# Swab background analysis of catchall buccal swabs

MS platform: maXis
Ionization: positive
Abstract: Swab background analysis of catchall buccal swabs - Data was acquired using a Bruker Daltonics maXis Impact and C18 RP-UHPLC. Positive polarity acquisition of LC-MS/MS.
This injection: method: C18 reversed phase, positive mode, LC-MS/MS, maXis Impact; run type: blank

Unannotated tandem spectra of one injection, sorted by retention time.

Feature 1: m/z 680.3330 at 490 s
MZ;rel. int. (%)
299.062;100
281.051;49
300.062;30
301.059;21
282.051;18
103.076;9
680.331;7
283.047;7
123.092;6

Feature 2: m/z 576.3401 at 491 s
MZ;rel. int. (%)
239.095;100
103.076;94
221.084;53
207.087;51
163.061;32
147.102;26
222.085;17
251.113;17
167.119;17
181.071;16
576.338;15
240.096;14
519.260;13
241.093;12
101.072;11
252.117;11
191.070;10
223.080;10
208.090;10
574.261;9
520.264;9
149.046;9
219.085;9
209.085;8
175.062;8
147.047;7
263.115;7
104.078;7

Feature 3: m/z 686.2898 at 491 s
MZ;rel. int. (%)
686.289;100
123.091;26
271.154;14
535.397;12
413.314;9
149.071;9
283.048;9
684.321;9
272.160;7
387.334;7
302.060;7
536.402;6
303.064;6
301.059;6
297.138;6
452.326;6
419.220;6
300.059;5
537.400;5
519.270;4
124.095;4
212.088;4
150.076;4
407.226;3
288.177;3
298.136;3
123.139;3
561.381;3

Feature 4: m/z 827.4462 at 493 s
MZ;rel. int. (%)
123.090;100
475.269;91
271.146;56
149.072;55
501.247;52
445.187;40
297.128;38
476.274;31
323.114;24
419.206;21
327.205;20
649.308;15
827.451;12
103.076;10
124.094;10
502.252;10
477.270;9
272.149;8
324.116;8
519.263;8
471.176;7
108.068;7
150.077;7
497.272;7
503.258;7
147.047;6
298.134;6
420.219;6

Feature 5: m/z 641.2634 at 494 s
MZ;rel. int. (%)
641.264;100
301.060;9
283.050;4
300.061;4
302.061;2
299.061;2
303.056;2
282.055;1
281.050;1
284.051;1
123.091;1
165.110;1
149.073;1
225.046;1
525.342;1
304.062;1
219.074;1
520.264;1
361.165;1
639.323;1
285.049;1
389.207;1
315.143;1

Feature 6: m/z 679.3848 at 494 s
MZ;rel. int. (%)
271.145;100
149.072;76
123.082;68
327.207;38
445.187;34
323.114;30
501.250;28
272.147;20
297.125;19
679.378;13
446.192;11
150.073;11
324.118;9
328.209;9
502.253;8
533.379;5
623.322;5
124.085;4

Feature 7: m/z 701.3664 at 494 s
MZ;rel. int. (%)
701.367;100
523.230;7
349.187;6
699.446;6
172.096;3
524.235;3
123.089;3
599.355;2
519.267;2
375.166;1
149.070;1
351.197;1
193.096;1
698.404;1
323.116;1
600.356;1
699.363;1
350.190;1
699.547;1
376.173;1
401.183;1
273.153;1
103.079;1
148.054;1
601.369;1
555.372;1
124.091;1
142.061;1

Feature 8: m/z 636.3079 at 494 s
MZ;rel. int. (%)
299.062;100
281.051;43
300.063;38
301.060;19
282.053;15
103.076;8
283.045;7
147.102;4

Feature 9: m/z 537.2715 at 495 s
MZ;rel. int. (%)
537.272;100
123.093;9
497.280;8
387.340;3
498.283;2
251.044;2
441.219;2
307.108;1
419.231;1
149.072;1
363.168;1
124.096;1
103.077;1
108.070;1
413.314;1
175.056;1
106.064;1
147.047;1
225.045;1
149.045;1
271.155;1
341.017;1
407.222;1
207.034;1
364.178;1
311.096;1
283.038;1
499.289;1

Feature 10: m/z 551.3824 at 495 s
MZ;rel. int. (%)
451.294;100
551.382;69
452.297;32
449.277;12
407.305;8
549.365;6
450.282;6
453.298;6
434.274;4

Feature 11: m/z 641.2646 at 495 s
MZ;rel. int. (%)
641.264;100
103.075;10
519.260;7
301.061;6
315.144;6
300.064;6
361.319;5
145.067;5
302.057;5
639.378;5
495.273;4
283.052;4
147.104;4
219.174;3
359.042;3
83.087;3
303.063;3
194.022;3
254.096;3
113.073;3
628.373;3
173.080;3
389.314;3
496.280;3
358.135;3
567.771;3
223.883;3
151.023;3

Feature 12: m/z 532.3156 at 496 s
MZ;rel. int. (%)
123.092;100
103.076;90
429.311;81
167.082;78
239.096;51
221.085;48
149.071;47
430.313;47
251.050;37
181.070;35
207.090;30
387.341;28
363.172;27
175.050;26
307.110;26
412.306;24
240.097;24
411.300;23
263.145;23
108.070;23
347.236;21
133.084;21
163.065;21
235.111;21
167.056;19
147.058;19
222.089;18
271.156;18

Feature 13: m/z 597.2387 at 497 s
MZ;rel. int. (%)
597.239;100
301.063;5
283.047;3
282.058;3
595.379;2
123.092;2
103.077;2
281.049;2
267.125;1
595.304;1
300.065;1
302.059;1
315.176;1
147.047;1
285.051;1
172.102;1
341.167;1
189.102;1
284.052;1
536.396;1
133.086;1
497.276;1
329.692;1
149.074;1
268.992;1
226.049;1
283.272;1
320.074;1

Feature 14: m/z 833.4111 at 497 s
MZ;rel. int. (%)
833.410;100
123.091;10
271.156;8
297.137;6
535.406;6
445.195;5
481.228;4
519.257;4
831.436;3
831.493;3
419.221;3
387.334;3
536.410;3
539.308;3
272.160;3
344.973;3
561.379;3
655.272;3
446.203;2
831.065;2
420.224;2
255.141;2
460.254;2
103.081;2
444.250;2
240.110;2
191.134;2
104.082;2

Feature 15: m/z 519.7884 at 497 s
MZ;rel. int. (%)
103.076;100
225.042;50
403.296;28
389.221;27
299.061;23
149.041;20
364.175;20
275.149;18
147.048;17
421.205;17
308.109;17
481.167;16
226.048;16
199.100;16
319.182;16
129.076;16
283.034;15
300.065;14
481.272;14
312.095;14
482.183;13
433.241;13
435.223;12

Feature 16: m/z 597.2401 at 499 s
MZ;rel. int. (%)
597.240;100
301.058;5
300.059;3
302.063;3
361.035;3
123.091;2
283.048;2
319.175;2
299.068;2
133.086;2
345.188;2
103.076;2
101.064;2
595.377;2
339.212;1
341.026;1
285.023;1
451.248;1
495.277;1
397.184;1
111.047;1
529.394;1
157.101;1
553.298;1
147.054;1
255.132;1
363.202;1
529.490;1

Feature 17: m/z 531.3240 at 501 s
MZ;rel. int. (%)
123.082;100
297.125;31
124.085;21
149.073;13
103.075;11
419.195;9
175.050;7
298.127;7
167.085;6
108.058;6
299.064;6
417.310;6
430.319;6
281.053;5
361.043;5
275.153;5
529.365;5
420.201;4
319.175;4

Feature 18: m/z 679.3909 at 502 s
MZ;rel. int. (%)
271.147;100
123.082;62
149.073;58
327.209;35
297.126;15
272.151;14
328.212;12
124.085;8
323.117;7
501.254;7
445.190;6
150.076;6
298.128;4

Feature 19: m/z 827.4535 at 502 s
MZ;rel. int. (%)
475.274;100
123.092;96
149.073;52
271.147;46
501.252;43
297.130;40
445.191;30
327.209;25
323.118;22
476.276;22
419.212;16
502.257;12
298.133;9
272.148;8
649.318;7
124.095;6
108.069;6
446.196;6
328.207;5
477.278;5
353.184;5
106.066;5
150.074;4
420.215;4
103.078;4
324.122;4

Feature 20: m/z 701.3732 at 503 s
MZ;rel. int. (%)
701.373;100
349.192;12
523.236;7
698.866;4
699.366;4
698.368;3
350.197;3
167.123;2
149.074;2
123.092;2
699.867;2
375.171;2
271.151;1
172.098;1
273.155;1
699.448;1
150.074;1
124.089;1
376.172;1
524.237;1
225.046;1
496.250;1
103.077;1
272.157;1
147.101;1
393.182;1
195.016;1
579.340;1

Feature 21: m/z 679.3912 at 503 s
MZ;rel. int. (%)
271.148;100
123.083;70
149.073;57
327.210;30
272.149;21
387.339;16
297.129;15
445.192;10
535.407;10
124.087;8
328.215;7
679.391;7
323.117;7
150.077;7
501.255;6
419.230;5
561.388;4
298.132;4

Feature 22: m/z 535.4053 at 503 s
MZ;rel. int. (%)
123.093;100
387.340;26
108.069;15
124.095;10
106.066;9
413.320;8
149.073;7
535.402;7
271.157;6
388.344;5

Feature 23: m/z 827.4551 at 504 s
MZ;rel. int. (%)
123.092;100
475.274;89
271.148;60
149.073;52
297.127;45
501.253;38
476.277;32
445.190;27
323.118;23
419.212;21
327.211;19
502.257;15
459.252;14
272.150;12
446.196;11
298.135;9
397.214;9
353.186;9
124.096;9
324.121;8
150.077;8
420.215;7
193.064;7
827.454;6
387.341;6
460.258;6
477.281;6
825.457;5

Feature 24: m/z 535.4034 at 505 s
MZ;rel. int. (%)
123.093;100
387.341;15
149.070;12
108.068;12
124.094;11
106.068;9
535.408;8
388.343;8
271.159;7
175.049;7
413.318;7
309.283;6
231.123;5
111.114;4

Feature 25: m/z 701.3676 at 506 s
MZ;rel. int. (%)
701.367;100
349.189;8
523.233;4
699.446;4
698.862;2
350.192;2
172.097;2
599.357;2
698.359;1
699.360;1
375.167;1
123.082;1
555.367;1
272.149;1
524.234;1
271.147;1
699.867;1
556.372;1
328.208;1

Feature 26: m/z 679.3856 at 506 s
MZ;rel. int. (%)
271.145;100
123.082;66
149.072;60
327.207;28
323.114;21
272.147;17
297.124;17
445.187;16
501.249;10
124.085;9
150.074;7
328.210;6
385.320;6
502.254;6
167.082;5
679.383;5
623.322;4

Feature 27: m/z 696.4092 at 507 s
MZ;rel. int. (%)
271.144;100
327.207;50
123.081;44
149.071;41
297.124;24
272.148;20
679.388;19
501.250;19
445.187;16
323.114;14
328.210;12
680.384;10
124.085;7
623.318;7
103.076;7
165.115;6
553.298;6
446.186;5
315.144;5
502.251;4
554.308;4

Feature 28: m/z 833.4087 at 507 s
MZ;rel. int. (%)
833.410;100
123.093;42
271.156;31
535.398;14
149.071;13
419.220;12
553.299;10
387.338;8
413.317;7
297.134;7
831.526;7
446.203;6
445.199;6
298.135;6
536.407;6
683.461;5
173.096;4
388.336;4
108.066;4
420.225;4
831.421;4
709.450;4
655.280;4
562.378;3
124.094;3
272.160;3
567.281;3
710.445;3

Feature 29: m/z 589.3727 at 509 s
MZ;rel. int. (%)
123.081;100
297.123;79
419.195;35
298.126;18
124.085;12
420.199;11
475.256;7

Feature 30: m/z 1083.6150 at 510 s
MZ;rel. int. (%)
553.303;100
554.306;33
551.381;11
555.308;6
552.384;4

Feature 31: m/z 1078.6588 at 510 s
MZ;rel. int. (%)
553.302;100
551.380;60
475.257;42
531.319;39
419.196;39
297.124;25
552.383;15
420.201;14
476.261;13
532.323;13
123.080;9
298.125;9
548.344;7
554.303;6
533.330;4
353.186;4

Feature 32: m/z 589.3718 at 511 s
MZ;rel. int. (%)
587.408;100
123.081;65
297.122;53
149.071;23
309.286;15
173.082;12
124.084;11
586.375;10
413.311;10
94.071;9
266.994;9
214.068;9
453.336;9
101.061;9
421.213;9
239.252;8
298.126;8
475.247;8
223.139;7
519.242;7
241.172;7
586.060;7
111.039;7
124.101;7
414.321;7
419.200;7
539.300;7
431.339;7

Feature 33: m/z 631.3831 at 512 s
MZ;rel. int. (%)
101.071;100
123.090;33
149.073;19
515.376;19
225.041;17
297.127;16
124.089;15
377.209;15
559.356;14
100.077;13
128.040;13
628.405;13
133.109;12
130.085;12
183.067;12
299.055;11
151.088;11
457.252;11
629.413;11
533.392;11
118.093;10
554.885;10
217.192;10
247.005;10
195.111;10
146.062;10
103.075;10
156.085;10

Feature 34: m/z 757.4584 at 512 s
MZ;rel. int. (%)
757.459;100
103.074;3
345.153;2
151.086;2
230.142;1
195.110;1
133.085;1
147.046;1
177.115;1
453.304;1
528.388;1
387.336;1
147.101;1
495.265;1
755.913;1
755.480;1
754.385;1
145.091;1
327.142;1
407.228;1
235.104;1
433.232;1
409.315;1
539.295;1
100.080;1
217.112;1
380.656;1
431.356;1

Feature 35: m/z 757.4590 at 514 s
MZ;rel. int. (%)
757.458;100
103.075;16
151.084;11
195.113;10
387.336;10
147.103;9
173.097;8
133.086;6
123.087;5
212.048;5
755.466;5
225.042;5
165.096;5
235.153;5
345.148;4
388.339;4
521.290;4
551.393;4
699.455;3
175.093;3
129.072;3
356.195;3
425.169;3
715.356;3
729.374;3
495.275;3
539.304;3
672.343;3

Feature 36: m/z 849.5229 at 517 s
MZ;rel. int. (%)
849.523;100
749.434;8
705.443;6
750.437;6
847.498;6
423.165;5
147.105;5
846.431;4
847.432;3
706.446;3
451.300;3
103.075;3
732.428;3
557.388;3
363.196;3
297.128;2
751.434;2
463.197;2
337.130;2
424.179;2
175.051;2
217.106;2
401.177;2
173.083;2
558.397;2
367.141;2
584.368;2
459.252;2

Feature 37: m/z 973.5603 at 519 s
MZ;rel. int. (%)
973.563;100
971.450;1
147.102;1
553.394;1
123.092;1
103.075;1
163.062;1
969.443;1
149.071;1
445.199;1
971.546;1
536.403;1
297.136;1
971.992;1
85.105;1
441.212;1
832.526;1
495.268;1
693.357;1
969.956;1
151.084;1
387.341;1
155.074;1
575.233;1
683.451;1
112.995;1
365.167;1
458.352;1

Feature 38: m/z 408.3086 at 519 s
MZ;rel. int. (%)
250.179;100
178.121;60
206.152;36
192.138;36
150.089;29
136.075;28
221.176;26
164.105;25
94.027;24
108.044;24
251.181;18
206.123;17
123.113;15
283.262;14
122.057;14
220.162;12
95.035;12
123.063;11
166.110;10
284.270;10
181.061;10
111.073;9
388.346;9
81.016;9
343.199;9
249.168;9
129.071;8
248.163;8

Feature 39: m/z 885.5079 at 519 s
MZ;rel. int. (%)
885.509;100
103.075;16
883.457;10
133.090;8
147.103;8
883.944;8
326.078;7
365.173;6
173.091;6
235.097;6
883.581;6
193.098;6
102.069;6
882.546;6
315.143;5
151.085;5
191.075;5
131.074;5
517.321;5
353.204;5
175.102;5
477.298;5
539.372;5
189.095;5
309.284;5
495.286;5
877.401;5
297.184;5

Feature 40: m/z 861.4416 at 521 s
MZ;rel. int. (%)
861.441;100
491.253;11
393.180;5
492.253;3
147.100;3
147.051;3
207.127;2
103.075;2
683.300;2
509.260;2
387.336;2
151.088;2
457.346;1
859.515;1
349.197;1
553.400;1
123.093;1
363.202;1
495.287;1
394.185;1
208.134;1
330.204;1
858.532;1
165.116;1
281.056;1
297.137;1
493.263;1
104.081;1

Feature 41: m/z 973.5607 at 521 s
MZ;rel. int. (%)
973.562;100
147.103;24
355.072;20
356.071;15
103.077;11
148.105;10
271.148;8
553.397;8
123.093;8
433.212;7
297.136;7
454.329;6
520.262;6
285.011;6
419.224;6
971.568;6
971.986;5
889.458;5
177.115;5
445.194;5
117.100;5
173.096;5
831.540;5
554.406;4
111.050;4
371.245;4
193.099;4
217.110;4

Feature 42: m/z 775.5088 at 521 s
MZ;rel. int. (%)
775.509;100
247.167;31
124.088;24
103.077;6
553.396;5
773.393;5
123.091;4
453.303;3
248.169;3
445.222;3
458.339;3
535.386;3
773.456;3
149.073;3
271.155;3
225.046;3
754.518;3
772.413;3
206.138;3
771.924;3
773.869;3
189.109;2
217.111;2
230.140;2
687.456;2
454.313;2
554.403;2
199.111;2

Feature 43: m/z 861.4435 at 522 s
MZ;rel. int. (%)
861.444;100
491.253;13
393.180;8
147.103;3
492.256;3
103.076;2
316.140;2
394.181;2
509.265;2
193.064;2
349.194;2
133.089;2
683.304;2
493.263;1
173.080;1
207.126;1
457.344;1
859.516;1
365.168;1
155.071;1
510.263;1
411.230;1
407.223;1
319.172;1
235.155;1
175.137;1
735.897;1
846.780;1

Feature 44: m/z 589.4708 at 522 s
MZ;rel. int. (%)
123.082;100
283.109;95
109.065;86
297.126;85
405.183;64
423.193;53
461.245;44
406.185;31
517.311;27
339.172;27
298.123;26
103.076;24
124.084;23
462.246;20
424.193;20
149.072;19
284.109;17
479.256;17
176.051;16
431.324;16
340.171;15
518.308;14
414.328;14
147.105;14
519.311;14
319.175;13
299.130;13
91.053;13

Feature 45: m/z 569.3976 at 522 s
MZ;rel. int. (%)
569.396;100
453.309;18
409.323;4
454.313;4
123.082;3
149.072;2
297.135;1
455.328;1
435.300;1
339.127;1
423.197;1
339.180;1
453.382;1
567.397;1
410.326;1
383.309;1
157.084;1
177.116;1

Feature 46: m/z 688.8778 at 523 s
MZ;rel. int. (%)
103.077;100
147.102;68
151.087;56
299.064;33
281.054;21
173.100;19
147.048;17
451.254;17
235.152;17
275.144;16
685.371;16
323.102;15
686.441;14
149.046;13
207.032;12
123.092;12
237.083;11
193.095;11
261.159;11
641.339;11
477.267;11
686.929;10
566.328;10
539.313;10
145.068;10
191.076;10
156.086;10
225.047;10

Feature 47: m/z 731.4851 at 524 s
MZ;rel. int. (%)
731.485;100
103.077;11
319.174;5
247.173;4
133.088;4
124.087;4
729.860;4
729.364;4
301.169;4
147.103;3
365.177;3
363.201;3
539.307;3
671.376;3
147.045;3
728.460;3
388.355;2
641.328;2
411.253;2
209.013;2
453.316;2
155.078;2
225.043;2
219.083;2
149.076;2
309.271;2
297.197;2
318.168;2

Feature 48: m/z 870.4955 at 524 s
MZ;rel. int. (%)
870.496;100
103.077;99
225.046;56
295.105;46
147.104;44
867.953;43
867.453;39
868.451;38
868.953;32
147.049;31
313.114;20
207.033;19
226.048;19
251.113;17
195.054;16
191.077;16
133.087;15
281.105;14
296.108;13
207.089;13
227.044;13
159.104;12
249.080;12
237.084;12
501.253;11
235.157;10
115.075;10
123.091;10

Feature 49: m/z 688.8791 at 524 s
MZ;rel. int. (%)
103.076;100
151.086;66
147.102;46
275.149;46
555.204;30
299.065;30
147.049;25
191.129;22
283.044;21
104.078;18
173.102;17
133.087;17
686.470;16
686.313;16
177.108;16
149.073;15
685.352;15
459.303;14
205.036;14
257.137;14
685.279;14
251.059;14
249.081;13
495.281;13
145.070;13
553.288;12
627.364;12
204.126;12

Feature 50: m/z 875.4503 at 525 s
MZ;rel. int. (%)
875.452;100
147.103;12
103.074;9
309.281;4
873.485;4
191.080;3
115.075;3
297.109;3
271.157;3
872.492;3
104.078;3
871.485;3
217.107;2
173.083;2
149.066;2
225.049;2
249.077;2
451.264;2
463.225;2
89.064;2
281.053;2
202.154;2
708.348;2
147.050;2
365.178;2
177.115;2
445.200;2
675.456;2

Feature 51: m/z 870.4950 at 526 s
MZ;rel. int. (%)
868.458;100
867.455;85
867.956;74
868.960;69
103.076;59
870.493;50
147.103;36
309.279;28
133.088;22
225.046;21
149.075;16
89.063;16
147.049;15
238.081;13
217.108;11
219.094;11
159.101;11
207.033;10
310.277;10
295.100;10
355.069;9
839.950;8
117.092;8
191.129;8
193.102;8
237.079;8
459.256;8
134.091;8
